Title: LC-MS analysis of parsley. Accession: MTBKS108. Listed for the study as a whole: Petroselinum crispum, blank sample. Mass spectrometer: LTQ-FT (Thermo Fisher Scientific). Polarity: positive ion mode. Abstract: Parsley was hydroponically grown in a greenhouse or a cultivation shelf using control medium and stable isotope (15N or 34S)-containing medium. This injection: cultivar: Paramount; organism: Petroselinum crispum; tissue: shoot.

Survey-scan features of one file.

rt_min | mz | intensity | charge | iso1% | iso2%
102.33 | 623.3698 | 6.9e5 | 1 | 12 | 2
102.33 | 704.4283 | 3.1e5 | 1 | 27 | 8
102.33 | 620.3325 | 2.7e5 | 1 | 40 | 30
102.33 | 603.3435 | 2.6e5 | 1 | 27 | 9
102.33 | 690.4131 | 2.1e5 | 1 | 30 | 11
102.33 | 687.4129 | 1.6e5 | 1 | 26 | -
102.36 | 620.3674 | 3.1e7 | 1 | 40 | 11
102.36 | 641.2977 | 4.8e6 | 1 | 37 | 12
102.36 | 625.3239 | 2.6e6 | 1 | 33 | 6
102.36 | 634.3853 | 9.9e5 | 1 | 19 | 6
102.36 | 648.4015 | 3.6e5 | 1 | 20 | 6
102.58 | 576.3411 | 2.5e7 | 1 | 37 | 7
102.58 | 597.2707 | 4.1e6 | 1 | 32 | 13
102.58 | 581.2969 | 3.7e6 | 1 | 30 | 6
102.58 | 590.3582 | 1.3e6 | 1 | 20 | 7
102.58 | 660.4012 | 6.0e5 | 1 | 23 | 8
102.58 | 604.3745 | 5.6e5 | 1 | 22 | 7
102.61 | 469.2654 | 1.0e6 | 1 | 9 | 5
102.61 | 646.3856 | 4.0e5 | 1 | 20 | 5
102.61 | 643.3858 | 1.8e5 | 1 | 28 | -
102.61 | 597.2546 | 1.5e5 | 1 | 40 | 13
102.78 | 664.3960 | 2.3e5 | 1 | 26 | 7
102.83 | 546.3312 | 1.6e6 | 1 | 16 | 1
102.83 | 560.3473 | 7.8e5 | 1 | 13 | 7
102.83 | 538.2748 | 7.5e5 | - | - | -
102.83 | 554.2486 | 6.7e5 | - | - | -
102.83 | 555.2430 | 4.2e5 | 1 | 13 | 5
102.86 | 547.3304 | 1.2e5 | - | - | -
102.89 | 532.3147 | 1.9e7 | 1 | 30 | 7
102.89 | 616.3738 | 9.4e5 | 1 | 20 | 8
102.89 | 425.2390 | 5.3e5 | 1 | 17 | 5
102.89 | 602.3584 | 5.1e5 | 1 | 19 | 10
102.89 | 533.3094 | 3.1e5 | - | - | -
102.89 | 599.3591 | 1.4e5 | 1 | 19 | -
102.92 | 537.2704 | 3.6e6 | - | - | -
102.92 | 553.2445 | 3.0e6 | - | - | -
102.92 | 532.3037 | 5.0e5 | 1 | 19 | -
102.92 | 539.2689 | 2.4e5 | 1 | 20 | 4
102.92 | 532.3282 | 1.9e5 | 1 | 8 | 6
102.92 | 532.2897 | 1.3e5 | 1 | 53 | 28
103.04 | 491.3159 | 7.2e5 | 1 | 26 | 3
103.04 | 620.3689 | 4.0e5 | 1 | 20 | 7
103.04 | 513.2983 | 2.8e5 | 1 | 32 | -
103.04 | 529.2725 | 1.3e5 | 1 | 25 | -
103.07 | 898.5439 | 1.6e5 | 1 | 53 | 15
103.12 | 555.3116 | 1.3e5 | 1 | 37 | -
103.18 | 509.2182 | 2.3e6 | 1 | 11 | 12
103.18 | 493.2442 | 2.1e6 | 1 | 12 | 8
103.18 | 502.3049 | 1.3e6 | 1 | 12 | 8
103.18 | 572.3472 | 9.2e5 | 1 | 15 | 7
103.18 | 516.3209 | 6.3e5 | 1 | 13 | 7
103.18 | 558.3319 | 4.0e5 | 1 | 15 | 8
103.18 | 381.2127 | 3.4e5 | 1 | 13 | 6
103.18 | 489.2840 | 2.1e5 | - | - | -
103.18 | 488.3019 | 1.3e5 | 1 | 23 | 54
103.21 | 488.2886 | 1.3e7 | 1 | 26 | 8
103.21 | 494.2438 | 1.4e5 | - | - | -
103.24 | 488.2996 | 1.2e5 | 1 | 24 | 58
103.30 | 576.3423 | 4.3e5 | 1 | 15 | 9
103.33 | 854.5169 | 2.0e5 | 1 | 45 | 14
103.49 | 617.4201 | 1.2e6 | 1 | 38 | 6
103.49 | 639.4033 | 1.5e5 | 1 | 36 | 8
103.52 | 810.4905 | 2.0e5 | 1 | 39 | 10
103.55 | 458.2793 | 1.5e5 | 1 | 17 | 10
103.58 | 444.2626 | 2.1e6 | 1 | 13 | 7
103.58 | 465.1929 | 3.4e5 | 1 | 14 | 12
103.58 | 449.2190 | 2.4e5 | 1 | 15 | 10
103.58 | 445.2631 | 1.6e5 | 1 | 10 | 15
103.61 | 532.3163 | 2.9e5 | 1 | 14 | 9
103.72 | 610.1850 | 5.1e5 | 1 | 35 | 22
103.82 | 766.4641 | 1.4e5 | 1 | 40 | 7
103.91 | 583.4158 | 2.5e5 | 1 | 38 | 8
103.94 | 599.4088 | 1.1e7 | 1 | 46 | 7
103.94 | 615.4053 | 5.3e5 | 1 | 35 | -
103.94 | 435.2899 | 1.4e5 | 1 | 27 | 5
104.32 | 926.5858 | 3.9e5 | 1 | 45 | 13
104.42 | 527.3133 | 1.0e6 | 1 | 30 | 4
104.42 | 543.2878 | 5.5e5 | 1 | 28 | 6
104.42 | 536.3741 | 3.7e5 | 1 | 32 | 5
104.45 | 505.3308 | 2.7e6 | 1 | 32 | 4
104.45 | 1031.6401 | 6.4e5 | 1 | 67 | 20
104.45 | 1026.6851 | 2.8e5 | 1 | 65 | 23
104.45 | 550.3901 | 1.6e5 | 1 | 38 | 5
104.69 | 583.4155 | 1.5e5 | 1 | 24 | 15
105.14 | 651.1547 | 3.3e5 | 1 | 26 | 6
